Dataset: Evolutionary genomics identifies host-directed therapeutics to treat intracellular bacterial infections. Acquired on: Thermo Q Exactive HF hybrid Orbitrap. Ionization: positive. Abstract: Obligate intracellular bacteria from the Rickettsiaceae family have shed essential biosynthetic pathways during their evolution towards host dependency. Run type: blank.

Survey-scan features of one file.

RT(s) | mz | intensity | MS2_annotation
190 | 466.4107 | 3.0e6 |
190 | 579.4270 | 2.5e6 |
191 | 557.4139 | 2.7e6 |
191 | 422.3843 | 1.7e6 |
192 | 535.4007 | 2.5e6 |
192 | 1052.7675 | 6.4e5 |
192 | 340.3939 | 1.6e6 | C23H50N+
192 | 513.3877 | 2.7e6 |
192 | 1008.7412 | 7.6e5 |
193 | 491.3744 | 1.9e6 |
193 | 964.7150 | 8.7e5 | C48H102NO17+
194 | 469.3615 | 1.2e6 |
194 | 920.6888 | 1.1e6 |
195 | 876.6625 | 1.3e6 |
195 | 832.6361 | 1.4e6 |
196 | 788.6099 | 1.3e6 | C40H86NO13+
197 | 744.5836 | 1.3e6 | C38H82NO12+
198 | 700.5574 | 1.4e6 | C36H78NO11+
199 | 656.5312 | 1.4e6 |
200 | 612.5048 | 1.4e6 |
200 | 576.4179 | 1.0e6 |
200 | 590.4336 | 7.5e5 |
201 | 568.4785 | 1.4e6 |
202 | 370.3681 | 1.3e7 | C23H48NO2+
202 | 356.3524 | 2.1e6 | NAE 20:0, C22H45NO2 [M+H]+
203 | 524.4526 | 1.3e6 | C28H62NO7+
203 | 628.1953 | 6.9e5 |
204 | 480.4263 | 9.0e5 |
207 | 725.5213 | 7.9e5 |
207 | 703.5083 | 1.5e6 |
208 | 681.4950 | 2.0e6 |
209 | 659.4818 | 2.7e6 |
210 | 637.4685 | 3.9e6 |
210 | 615.4553 | 5.1e6 |
211 | 413.2662 | 2.8e7 |
211 | 391.2842 | 2.1e7 |
211 | 478.3892 | 1.5e7 |
211 | 492.4048 | 1.4e7 | C30H54NO4+
211 | 436.3421 | 1.2e7 |
211 | 593.4423 | 6.5e6 |
